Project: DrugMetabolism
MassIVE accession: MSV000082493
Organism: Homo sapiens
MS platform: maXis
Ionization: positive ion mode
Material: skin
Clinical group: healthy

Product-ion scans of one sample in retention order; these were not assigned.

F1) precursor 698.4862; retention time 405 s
[81.025, 2]
[99.074, 4]
[115.106, 3]
[117.089, 3]
[121.103, 1]
[157.117, 2]
[173.151, 4]
[175.132, 2]
[185.129, 2]
[214.155, 3]
[233.173, 3]
[243.174, 1]
[244.174, 1]
[247.828, 2]
[331.228, 1]
[337.100, 1]
[371.236, 1]
[379.240, 1]
[380.244, 2]
[389.255, 1]
[409.266, 3]
[438.286, 3]
[447.301, 2]
[467.309, 3]
[467.811, 2]
[496.331, 2]
[496.844, 2]
[505.331, 1]
[525.358, 2]
[563.378, 1]
[621.428, 1]
[695.532, 1]
[696.007, 8]
[696.137, 2]
[696.507, 5]
[698.485, 100]

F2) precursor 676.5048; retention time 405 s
[101.091, 6]
[115.107, 18]
[117.088, 32]
[173.152, 21]
[174.157, 4]
[175.129, 22]
[231.196, 5]
[233.176, 8]
[291.213, 6]
[337.105, 33]
[338.112, 6]
[365.136, 100]
[366.143, 11]

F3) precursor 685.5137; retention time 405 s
[81.027, 68]
[87.041, 15]
[99.075, 12]
[101.092, 18]
[108.079, 50]
[115.072, 32]
[115.108, 66]
[117.087, 100]
[118.094, 16]
[137.105, 24]
[157.123, 12]
[159.132, 13]
[173.117, 10]
[173.152, 91]
[174.154, 12]
[175.130, 63]
[176.134, 17]
[185.132, 60]
[214.154, 76]
[231.196, 27]
[233.175, 41]
[243.174, 58]
[250.213, 12]
[261.132, 9]
[272.196, 23]
[272.696, 8]
[289.236, 14]
[291.215, 17]
[301.217, 31]
[301.723, 9]
[330.234, 11]
[330.745, 12]
[427.296, 8]
[429.289, 10]
[487.324, 13]
[682.541, 9]

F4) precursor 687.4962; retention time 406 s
[81.026, 51]
[87.038, 14]
[99.076, 14]
[101.092, 32]
[108.082, 31]
[115.072, 23]
[115.108, 73]
[116.111, 11]
[117.088, 100]
[137.104, 21]
[157.122, 11]
[159.135, 10]
[166.127, 22]
[173.153, 94]
[174.154, 14]
[175.131, 64]
[176.135, 12]
[185.133, 72]
[195.147, 15]
[195.803, 9]
[204.154, 10]
[214.155, 74]
[231.195, 32]
[233.173, 44]
[234.177, 9]
[243.174, 49]
[272.199, 35]
[272.695, 11]
[289.234, 13]
[291.217, 13]
[301.218, 13]
[349.258, 9]
[359.256, 9]
[371.240, 9]
[425.313, 9]
[685.434, 21]

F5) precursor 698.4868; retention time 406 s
[99.075, 2]
[115.107, 2]
[173.150, 2]
[175.129, 2]
[185.123, 1]
[206.139, 1]
[214.157, 1]
[231.194, 1]
[233.174, 2]
[243.176, 1]
[244.165, 1]
[247.828, 2]
[267.169, 1]
[272.194, 2]
[302.214, 1]
[330.239, 1]
[371.238, 1]
[389.248, 1]
[409.776, 1]
[438.287, 1]
[438.788, 1]
[447.294, 2]
[467.311, 1]
[487.323, 1]
[495.317, 2]
[496.328, 1]
[496.836, 2]
[497.335, 1]
[506.327, 1]
[525.354, 1]
[621.415, 1]
[695.550, 1]
[696.005, 5]
[696.141, 1]
[696.504, 4]
[698.487, 100]

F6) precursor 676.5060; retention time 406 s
[101.091, 6]
[115.071, 8]
[115.108, 37]
[116.111, 7]
[117.087, 68]
[118.090, 8]
[145.122, 4]
[173.152, 38]
[174.153, 10]
[175.131, 34]
[176.137, 6]
[231.197, 6]
[233.175, 15]
[291.219, 6]
[337.103, 48]
[338.108, 9]
[365.139, 100]
[366.139, 11]
[407.298, 5]

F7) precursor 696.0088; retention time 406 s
[81.026, 22]
[99.071, 16]
[108.080, 19]
[115.074, 16]
[115.106, 36]
[117.089, 24]
[137.105, 15]
[173.156, 24]
[175.132, 23]
[185.132, 41]
[214.153, 22]
[231.191, 21]
[233.170, 18]
[243.172, 43]
[244.165, 25]
[248.164, 19]
[267.178, 22]
[272.697, 15]
[273.185, 28]
[286.856, 16]
[301.222, 16]
[371.237, 23]
[380.250, 16]
[389.256, 32]
[438.286, 21]
[447.296, 27]
[467.314, 31]
[496.329, 23]
[545.357, 14]
[679.464, 17]
[687.993, 19]
[693.546, 23]
[693.620, 21]
[696.007, 100]

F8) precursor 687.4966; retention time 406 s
[81.026, 33]
[99.076, 15]
[101.092, 20]
[108.081, 30]
[115.073, 19]
[115.109, 47]
[117.087, 77]
[137.104, 22]
[157.120, 15]
[159.136, 7]
[166.125, 16]
[173.115, 6]
[173.152, 98]
[174.154, 11]
[175.131, 43]
[185.133, 50]
[204.150, 8]
[214.154, 100]
[215.157, 11]
[231.195, 33]
[232.196, 7]
[233.174, 24]
[243.177, 44]
[272.196, 36]
[272.698, 10]
[289.238, 9]
[291.218, 10]
[301.221, 13]
[301.721, 9]
[330.236, 9]
[369.263, 7]
[429.283, 12]
[483.347, 7]
[487.324, 10]
[543.385, 7]
[685.452, 7]

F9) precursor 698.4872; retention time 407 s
[99.075, 1]
[115.109, 4]
[117.088, 2]
[157.121, 1]
[173.152, 3]
[174.150, 1]
[185.136, 1]
[186.126, 1]
[197.113, 1]
[214.156, 1]
[231.199, 1]
[233.174, 2]
[243.177, 1]
[247.827, 1]
[267.176, 2]
[272.196, 1]
[305.872, 1]
[330.240, 1]
[380.254, 2]
[389.260, 1]
[409.271, 1]
[438.291, 2]
[467.305, 1]
[496.823, 1]
[525.352, 1]
[564.379, 1]
[603.398, 1]
[696.009, 7]
[696.510, 6]
[696.807, 1]
[698.487, 100]

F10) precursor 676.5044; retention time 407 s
[87.039, 5]
[99.075, 12]
[101.092, 16]
[115.071, 13]
[115.108, 60]
[116.110, 6]
[117.088, 100]
[118.092, 7]
[137.102, 7]
[157.119, 6]
[173.118, 6]
[173.151, 50]
[174.148, 8]
[175.131, 59]
[176.141, 4]
[231.195, 7]
[233.173, 32]
[291.216, 15]
[337.102, 47]
[338.105, 6]
[349.258, 6]
[365.134, 90]
[366.140, 13]
[523.374, 4]

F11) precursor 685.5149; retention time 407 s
[81.026, 23]
[99.076, 11]
[101.093, 15]
[108.081, 19]
[115.071, 23]
[115.108, 56]
[116.112, 7]
[117.088, 54]
[137.102, 8]
[157.122, 8]
[173.152, 100]
[174.152, 13]
[175.132, 42]
[185.133, 37]
[204.150, 10]
[214.154, 67]
[231.195, 19]
[232.209, 6]
[233.177, 19]
[243.175, 55]
[272.196, 16]
[272.702, 14]
[289.232, 7]
[291.221, 11]
[301.221, 13]
[301.723, 13]
[330.241, 9]
[347.281, 7]
[371.243, 17]
[388.280, 6]
[425.311, 7]
[429.283, 11]
[445.314, 6]
[485.347, 9]
[487.326, 8]
[601.424, 13]

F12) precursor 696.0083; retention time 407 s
[101.090, 19]
[108.082, 24]
[115.107, 25]
[117.088, 55]
[166.120, 16]
[173.153, 100]
[174.159, 18]
[175.130, 27]
[185.130, 26]
[186.124, 24]
[215.143, 15]
[231.196, 30]
[233.170, 26]
[243.171, 22]
[247.831, 14]
[272.200, 23]
[289.238, 16]
[313.197, 13]
[369.262, 14]
[387.289, 14]
[389.248, 24]
[409.278, 14]
[438.292, 21]
[467.806, 18]
[487.323, 13]
[496.330, 21]
[496.818, 15]
[563.393, 13]
[621.400, 13]
[679.462, 15]
[693.563, 28]
[693.605, 19]
[696.008, 89]

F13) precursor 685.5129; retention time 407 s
[81.026, 30]
[99.077, 10]
[101.092, 17]
[108.082, 24]
[115.070, 11]
[115.108, 78]
[117.088, 80]
[137.103, 14]
[157.120, 11]
[166.126, 12]
[173.114, 7]
[173.152, 95]
[174.154, 9]
[175.131, 50]
[185.132, 56]
[214.154, 100]
[215.155, 7]
[224.172, 5]
[231.195, 39]
[232.195, 5]
[233.174, 35]
[243.175, 64]
[249.206, 5]
[269.715, 5]
[272.195, 34]
[272.697, 10]
[289.233, 15]
[291.218, 14]
[301.219, 24]
[311.218, 9]
[330.238, 6]
[347.280, 5]
[349.260, 6]
[371.239, 11]
[429.286, 15]
[543.383, 7]

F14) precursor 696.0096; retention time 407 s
[99.076, 20]
[108.081, 18]
[115.109, 46]
[117.090, 18]
[173.151, 57]
[175.131, 16]
[193.161, 12]
[214.154, 32]
[231.195, 21]
[243.178, 20]
[272.198, 30]
[301.224, 38]
[301.713, 16]
[330.243, 12]
[331.216, 16]
[380.246, 31]
[389.249, 12]
[429.283, 24]
[438.289, 20]
[496.335, 17]
[563.374, 18]
[622.428, 13]
[679.456, 13]
[693.504, 12]
[693.545, 18]
[696.007, 100]

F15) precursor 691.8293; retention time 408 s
[81.026, 66]
[82.032, 16]
[101.092, 19]
[108.083, 56]
[115.070, 26]
[115.109, 83]
[117.086, 64]
[137.103, 73]
[157.120, 29]
[159.135, 23]
[166.126, 45]
[173.151, 99]
[174.153, 38]
[175.131, 76]
[177.115, 24]
[185.135, 100]
[186.127, 20]
[195.147, 20]
[196.137, 19]
[214.155, 99]
[215.156, 27]
[231.196, 42]
[233.173, 71]
[243.176, 47]
[244.180, 35]
[272.197, 25]
[272.700, 35]
[273.196, 31]
[311.225, 16]
[369.258, 28]
[371.245, 19]
[429.278, 19]
[488.323, 18]
[563.379, 15]
[621.414, 20]
[679.453, 26]

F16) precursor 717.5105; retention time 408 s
[81.026, 20]
[101.089, 13]
[115.109, 54]
[116.110, 11]
[117.088, 17]
[173.151, 100]
[174.159, 12]
[175.130, 11]
[185.131, 45]
[214.156, 51]
[231.194, 31]
[232.200, 13]
[233.169, 22]
[234.177, 15]
[243.175, 26]
[244.186, 10]
[255.160, 12]
[273.199, 11]
[277.160, 10]
[283.262, 13]
[289.231, 11]
[305.881, 9]
[319.187, 9]
[333.089, 10]
[369.270, 11]
[388.794, 13]
[497.268, 10]
[498.285, 11]
[505.341, 11]
[551.309, 11]
[572.401, 12]
[663.455, 16]
[688.001, 14]
[713.552, 33]
[714.560, 38]
[715.558, 19]

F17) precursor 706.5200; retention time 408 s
[99.076, 7]
[101.090, 6]
[108.083, 9]
[115.071, 10]
[115.108, 13]
[117.087, 29]
[118.092, 5]
[157.120, 13]
[159.138, 5]
[166.124, 4]
[173.119, 5]
[173.155, 13]
[174.153, 4]
[175.131, 39]
[227.174, 4]
[231.163, 4]
[231.197, 9]
[233.175, 14]
[234.177, 10]
[261.200, 4]
[283.259, 9]
[291.226, 5]
[349.255, 5]
[365.135, 100]
[366.139, 33]
[704.468, 7]
[704.969, 9]

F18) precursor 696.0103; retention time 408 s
[99.077, 19]
[115.108, 24]
[117.088, 22]
[173.151, 45]
[174.156, 14]
[175.133, 17]
[185.135, 31]
[195.150, 10]
[214.154, 35]
[231.197, 16]
[233.171, 35]
[243.174, 22]
[247.829, 9]
[267.174, 13]
[272.196, 28]
[301.218, 11]
[301.717, 8]
[331.236, 8]
[342.219, 8]
[359.263, 11]
[363.167, 8]
[380.250, 10]
[438.286, 10]
[467.305, 12]
[496.328, 9]
[496.833, 9]
[524.344, 8]
[525.355, 9]
[693.528, 13]
[694.033, 9]
[696.006, 100]

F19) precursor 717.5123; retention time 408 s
[81.025, 30]
[101.090, 30]
[115.108, 93]
[116.115, 14]
[135.096, 9]
[159.134, 13]
[173.152, 100]
[174.154, 13]
[175.132, 35]
[185.135, 41]
[186.122, 9]
[214.154, 53]
[231.195, 17]
[233.174, 38]
[243.178, 50]
[269.738, 9]
[272.199, 17]
[273.193, 11]
[283.266, 13]
[289.239, 17]
[290.243, 13]
[301.219, 18]
[307.268, 13]
[330.235, 14]
[332.214, 12]
[347.280, 10]
[426.727, 9]
[429.285, 13]
[497.286, 11]
[547.395, 9]
[698.959, 13]
[713.551, 48]
[714.557, 71]
[715.567, 42]
[717.509, 13]

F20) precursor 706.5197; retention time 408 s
[99.077, 11]
[115.107, 13]
[116.111, 4]
[117.087, 29]
[155.070, 5]
[173.153, 23]
[175.093, 4]
[175.131, 39]
[176.137, 4]
[213.787, 5]
[215.166, 5]
[227.198, 11]
[233.173, 13]
[262.122, 7]
[283.265, 18]
[286.852, 4]
[365.136, 100]
[366.142, 31]
[367.141, 5]
[465.353, 5]
[704.467, 11]
[704.974, 5]

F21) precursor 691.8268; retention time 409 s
[81.026, 70]
[101.091, 22]
[108.082, 35]
[115.071, 14]
[115.109, 68]
[116.112, 13]
[117.088, 79]
[137.104, 23]
[159.138, 10]
[166.124, 13]
[173.153, 100]
[175.131, 36]
[185.133, 52]
[195.148, 20]
[195.801, 12]
[196.140, 13]
[214.154, 58]
[215.148, 18]
[227.198, 14]
[231.193, 37]
[233.175, 18]
[243.179, 36]
[244.173, 10]
[272.197, 16]
[272.698, 16]
[291.214, 13]
[301.724, 18]
[311.222, 10]
[330.228, 10]
[371.248, 13]
[389.250, 15]
[429.279, 13]
[487.337, 10]
[505.338, 13]
[621.417, 13]
[679.466, 22]

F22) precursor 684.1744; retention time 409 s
[81.026, 23]
[87.038, 16]
[99.076, 14]
[101.093, 20]
[108.082, 30]
[115.071, 19]
[115.107, 79]
[117.088, 94]
[137.104, 17]
[157.119, 13]
[166.126, 13]
[173.152, 100]
[174.150, 13]
[175.132, 50]
[185.133, 55]
[214.154, 61]
[231.194, 34]
[233.172, 38]
[234.176, 10]
[243.175, 42]
[272.199, 11]
[272.700, 9]
[289.236, 8]
[291.218, 10]
[301.219, 15]
[301.721, 8]
[330.246, 9]
[338.108, 10]
[365.136, 16]
[366.141, 8]
[367.140, 8]
[371.239, 9]
[429.286, 14]
[485.346, 7]
[487.327, 9]
[543.391, 7]

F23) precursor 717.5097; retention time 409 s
[81.026, 7]
[99.077, 14]
[101.092, 15]
[115.108, 71]
[117.088, 23]
[157.119, 13]
[173.152, 100]
[174.161, 11]
[175.133, 24]
[185.135, 18]
[214.156, 31]
[215.144, 17]
[231.196, 36]
[233.174, 19]
[234.170, 7]
[243.175, 54]
[251.178, 8]
[272.199, 41]
[272.703, 9]
[273.196, 8]
[283.262, 8]
[289.237, 8]
[291.217, 13]
[301.219, 19]
[301.721, 21]
[330.243, 12]
[405.350, 8]
[497.282, 8]
[545.366, 9]
[623.431, 9]
[663.444, 14]
[679.468, 9]
[713.556, 49]
[714.557, 76]
[715.561, 25]

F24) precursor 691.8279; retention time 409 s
[81.026, 66]
[87.037, 13]
[99.077, 21]
[108.081, 35]
[115.110, 58]
[116.112, 14]
[117.087, 60]
[137.104, 23]
[157.104, 18]
[166.126, 31]
[173.152, 100]
[174.159, 36]
[175.132, 37]
[176.137, 13]
[185.136, 55]
[186.126, 13]
[195.148, 15]
[206.134, 22]
[214.155, 60]
[215.155, 25]
[224.169, 20]
[227.200, 18]
[231.194, 34]
[232.200, 15]
[233.174, 51]
[234.180, 14]
[235.165, 13]
[243.176, 29]
[262.199, 13]
[272.199, 13]
[273.191, 23]
[279.202, 12]
[291.214, 19]
[447.291, 13]
[563.376, 17]
[621.434, 18]

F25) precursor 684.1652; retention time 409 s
[81.026, 34]
[87.041, 8]
[101.090, 17]
[108.082, 18]
[115.068, 8]
[115.107, 54]
[117.088, 71]
[137.107, 17]
[157.123, 13]
[166.128, 14]
[173.152, 100]
[174.155, 23]
[175.132, 63]
[185.132, 42]
[195.150, 9]
[214.155, 66]
[231.195, 38]
[233.174, 38]
[243.175, 23]
[272.197, 17]
[289.242, 18]
[291.218, 22]
[301.214, 9]
[339.104, 10]
[347.282, 8]
[349.256, 7]
[365.141, 9]
[366.138, 11]
[367.147, 11]
[369.264, 7]
[371.244, 10]
[427.306, 7]
[429.286, 12]
[543.402, 6]
[561.402, 8]
[681.557, 12]

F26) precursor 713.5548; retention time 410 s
[87.038, 4]
[99.076, 5]
[101.093, 6]
[115.107, 13]
[117.088, 21]
[133.078, 5]
[137.103, 8]
[159.113, 5]
[173.153, 19]
[175.132, 8]
[195.148, 7]
[195.798, 4]
[214.151, 11]
[243.176, 9]
[255.159, 4]
[258.198, 4]
[259.843, 4]
[272.197, 4]
[301.247, 4]
[447.262, 5]
[447.290, 4]
[485.328, 5]
[621.415, 6]
[679.459, 5]
[707.689, 4]
[709.571, 5]
[709.999, 4]
[710.453, 9]
[710.533, 6]
[710.584, 4]
[710.812, 8]
[711.138, 6]
[711.496, 6]
[711.571, 21]
[711.796, 5]
[713.555, 100]

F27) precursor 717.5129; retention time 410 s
[101.091, 14]
[115.109, 76]
[116.113, 10]
[117.088, 33]
[159.137, 12]
[173.152, 100]
[174.155, 39]
[175.131, 29]
[185.132, 31]
[186.118, 11]
[214.156, 80]
[231.193, 42]
[233.175, 27]
[243.175, 68]
[244.184, 11]
[269.726, 11]
[272.197, 37]
[272.696, 10]
[289.230, 10]
[299.245, 13]
[301.219, 24]
[302.215, 20]
[330.235, 15]
[330.737, 15]
[357.096, 12]
[388.297, 12]
[551.323, 18]
[663.448, 12]
[713.556, 86]
[714.559, 86]
[715.552, 25]

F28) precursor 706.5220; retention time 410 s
[87.039, 6]
[101.094, 5]
[115.106, 14]
[117.087, 16]
[159.138, 5]
[166.128, 6]
[173.118, 5]
[173.150, 31]
[174.146, 12]
[175.131, 24]
[176.123, 6]
[183.105, 5]
[203.096, 7]
[209.030, 5]
[227.197, 18]
[233.177, 13]
[283.256, 10]
[291.217, 7]
[349.257, 5]
[365.098, 7]
[365.137, 100]
[366.140, 21]
[407.295, 5]
[425.318, 7]
[438.302, 5]
[445.269, 7]
[447.289, 6]
[467.309, 5]
[481.223, 4]
[496.360, 4]
[524.335, 4]
[583.894, 6]
[679.474, 7]
[704.458, 5]
[704.497, 7]
[704.964, 6]

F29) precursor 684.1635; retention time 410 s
[81.025, 42]
[87.038, 11]
[99.076, 21]
[101.091, 21]
[108.082, 26]
[115.072, 13]
[115.108, 65]
[117.087, 95]
[118.093, 13]
[137.102, 28]
[157.118, 15]
[166.126, 12]
[173.112, 8]
[173.151, 100]
[174.153, 20]
[175.132, 63]
[185.132, 33]
[204.154, 19]
[214.155, 57]
[215.159, 10]
[231.196, 50]
[232.200, 12]
[233.174, 70]
[234.176, 13]
[243.176, 58]
[251.183, 10]
[272.195, 23]
[291.210, 18]
[365.139, 17]
[366.139, 22]
[369.259, 11]
[425.310, 9]
[429.283, 20]
[445.306, 9]
[541.398, 14]
[681.564, 9]

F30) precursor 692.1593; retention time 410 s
[81.025, 48]
[87.039, 21]
[99.077, 16]
[101.091, 33]
[108.083, 61]
[115.071, 24]
[115.108, 46]
[117.088, 100]
[137.105, 43]
[157.121, 14]
[159.141, 14]
[166.125, 28]
[173.150, 96]
[174.152, 24]
[175.132, 67]
[185.134, 49]
[186.126, 25]
[195.148, 38]
[195.805, 34]
[206.139, 18]
[214.154, 35]
[215.143, 30]
[227.200, 28]
[231.192, 26]
[233.173, 56]
[234.180, 14]
[243.176, 19]
[244.165, 22]
[272.195, 14]
[273.189, 26]
[289.233, 18]
[389.267, 20]
[447.291, 18]
[546.370, 14]
[689.502, 16]
[690.502, 26]

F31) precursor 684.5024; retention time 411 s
[81.026, 34]
[87.040, 10]
[99.076, 9]
[101.092, 18]
[108.082, 29]
[115.071, 13]
[115.107, 64]
[117.087, 100]
[137.105, 13]
[157.121, 11]
[166.127, 11]
[173.151, 91]
[174.150, 11]
[175.132, 61]
[185.133, 39]
[195.145, 12]
[204.151, 11]
[214.153, 40]
[231.191, 22]
[233.173, 23]
[234.177, 8]
[243.176, 29]
[272.199, 17]
[291.218, 10]
[301.214, 12]
[311.216, 6]
[349.257, 13]
[365.135, 8]
[366.143, 13]
[367.141, 7]
[367.274, 8]
[369.269, 7]
[371.241, 8]
[487.323, 11]
[681.565, 14]
[682.567, 7]

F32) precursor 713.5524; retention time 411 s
[108.083, 8]
[115.108, 15]
[117.087, 13]
[157.119, 7]
[163.073, 5]
[173.151, 12]
[175.137, 12]
[185.135, 5]
[204.151, 7]
[206.138, 4]
[214.154, 12]
[231.196, 6]
[233.190, 6]
[243.179, 6]
[249.041, 5]
[281.105, 4]
[281.141, 4]
[291.214, 7]
[337.099, 5]
[351.188, 5]
[366.145, 7]
[447.302, 5]
[505.356, 5]
[563.346, 4]
[563.387, 8]
[621.415, 7]
[668.445, 4]
[679.466, 7]
[710.464, 14]
[710.618, 5]
[710.816, 6]
[711.122, 10]
[711.469, 9]
[711.568, 43]
[711.736, 5]
[713.554, 100]

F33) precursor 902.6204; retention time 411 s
[117.087, 8]
[195.144, 4]
[215.143, 5]
[229.205, 4]
[272.159, 3]
[279.123, 4]
[302.219, 4]
[337.101, 7]
[347.262, 3]
[386.241, 3]
[448.076, 3]
[505.311, 3]
[509.215, 3]
[563.361, 3]
[571.421, 4]
[591.366, 4]
[615.415, 3]
[617.838, 4]
[621.474, 3]
[622.423, 5]
[632.497, 3]
[639.958, 3]
[729.136, 3]
[738.498, 6]
[810.997, 4]
[848.182, 4]
[861.283, 3]
[863.108, 3]
[878.963, 4]
[882.516, 4]
[899.701, 5]
[900.152, 5]
[900.280, 4]
[900.641, 16]
[900.771, 6]
[902.625, 100]

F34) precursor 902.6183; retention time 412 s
[108.094, 4]
[117.095, 5]
[125.093, 3]
[151.020, 3]
[157.097, 4]
[215.143, 4]
[215.162, 3]
[233.172, 4]
[235.158, 4]
[255.228, 3]
[264.185, 3]
[302.211, 3]
[331.732, 4]
[337.106, 3]
[337.281, 3]
[340.203, 4]
[371.050, 4]
[448.302, 4]
[497.243, 3]
[505.331, 5]
[528.125, 3]
[555.412, 4]
[578.502, 3]
[619.392, 3]
[627.667, 3]
[679.466, 4]
[683.618, 3]
[851.577, 4]
[853.586, 6]
[894.585, 6]
[898.679, 3]
[899.640, 5]
[899.689, 7]
[899.949, 3]
[900.614, 4]
[902.622, 100]

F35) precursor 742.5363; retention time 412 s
[87.040, 10]
[89.036, 8]
[99.075, 23]
[108.084, 50]
[115.071, 18]
[117.087, 100]
[137.104, 33]
[157.120, 24]
[158.986, 8]
[159.134, 11]
[175.130, 56]
[176.133, 20]
[186.122, 9]
[195.102, 8]
[195.147, 10]
[195.806, 10]
[214.155, 8]
[215.165, 9]
[223.115, 9]
[233.175, 42]
[262.196, 9]
[263.170, 9]
[273.210, 12]
[291.208, 9]
[313.182, 9]
[367.270, 8]
[374.911, 10]
[378.290, 8]
[409.306, 9]
[412.398, 10]
[429.324, 8]
[434.314, 8]
[606.487, 8]
[739.565, 11]
[739.639, 8]
[740.597, 15]

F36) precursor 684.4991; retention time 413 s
[81.025, 14]
[87.023, 8]
[99.077, 16]
[101.093, 16]
[108.081, 30]
[115.108, 31]
[117.087, 100]
[137.105, 40]
[157.122, 25]
[159.138, 15]
[166.130, 20]
[173.152, 30]
[175.133, 69]
[185.131, 18]
[214.149, 14]
[215.162, 12]
[224.169, 10]
[231.196, 17]
[233.175, 69]
[234.175, 13]
[243.171, 12]
[269.250, 11]
[272.198, 15]
[283.261, 8]
[291.216, 19]
[292.235, 9]
[301.220, 9]
[349.259, 12]
[365.125, 10]
[366.135, 20]
[367.140, 13]
[425.304, 13]
[465.340, 9]
[483.351, 16]
[681.564, 30]
[682.564, 23]

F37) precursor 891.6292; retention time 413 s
[81.026, 19]
[87.039, 25]
[99.076, 43]
[101.092, 43]
[117.088, 64]
[157.100, 24]
[159.133, 46]
[175.131, 57]
[186.120, 35]
[206.137, 34]
[215.145, 76]
[233.178, 49]
[235.164, 29]
[244.166, 100]
[272.175, 20]
[273.189, 50]
[302.206, 44]
[328.752, 22]
[331.228, 22]
[331.723, 21]
[360.250, 36]
[389.269, 41]
[447.295, 30]
[476.331, 22]
[503.311, 21]
[505.341, 25]
[561.355, 24]
[563.906, 19]
[621.428, 39]
[679.454, 23]
[737.512, 23]
[795.542, 21]
[887.612, 30]
[888.100, 50]
[888.609, 47]
[889.654, 34]

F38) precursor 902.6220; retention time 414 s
[115.072, 3]
[140.958, 2]
[157.102, 2]
[157.120, 5]
[175.127, 2]
[206.139, 2]
[215.142, 3]
[233.178, 2]
[261.077, 2]
[273.184, 3]
[302.211, 5]
[302.712, 2]
[331.235, 2]
[337.112, 2]
[360.748, 2]
[399.779, 2]
[407.299, 2]
[455.299, 2]
[480.305, 2]
[506.352, 2]
[561.179, 2]
[563.393, 2]
[646.754, 2]
[679.447, 4]
[680.466, 4]
[795.553, 4]
[873.477, 2]
[892.126, 2]
[899.124, 2]
[899.215, 2]
[899.646, 7]
[900.033, 2]
[900.144, 9]
[900.642, 12]
[901.000, 2]
[902.622, 100]

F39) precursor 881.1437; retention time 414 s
[108.081, 29]
[115.071, 24]
[117.086, 53]
[137.103, 16]
[157.120, 24]
[166.127, 30]
[175.131, 100]
[175.157, 9]
[200.113, 10]
[204.155, 14]
[215.161, 10]
[217.090, 14]
[224.175, 20]
[233.171, 60]
[233.208, 8]
[267.187, 12]
[271.198, 12]
[291.219, 21]
[300.223, 16]
[325.224, 12]
[345.222, 10]
[347.241, 9]
[349.256, 15]
[357.261, 9]
[367.276, 20]
[381.243, 10]
[405.352, 9]
[407.310, 22]
[445.256, 11]
[465.347, 9]
[483.337, 14]
[483.369, 10]
[599.437, 9]
[657.483, 12]
[671.474, 9]
[773.552, 9]

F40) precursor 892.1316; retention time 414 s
[101.091, 62]
[115.072, 41]
[117.088, 80]
[157.100, 26]
[157.118, 40]
[159.135, 20]
[175.132, 100]
[186.121, 68]
[206.138, 35]
[215.145, 69]
[233.174, 46]
[235.162, 35]
[244.167, 61]
[264.183, 21]
[273.188, 79]
[302.207, 89]
[302.710, 31]
[313.197, 21]
[331.225, 39]
[389.260, 44]
[447.303, 36]
[505.337, 69]
[561.358, 22]
[563.380, 35]
[619.406, 27]
[621.425, 31]
[677.438, 20]
[679.466, 66]
[735.490, 30]
[737.505, 30]
[794.549, 23]
[795.542, 41]
[796.527, 21]
[853.566, 36]
[888.102, 48]
[888.603, 53]
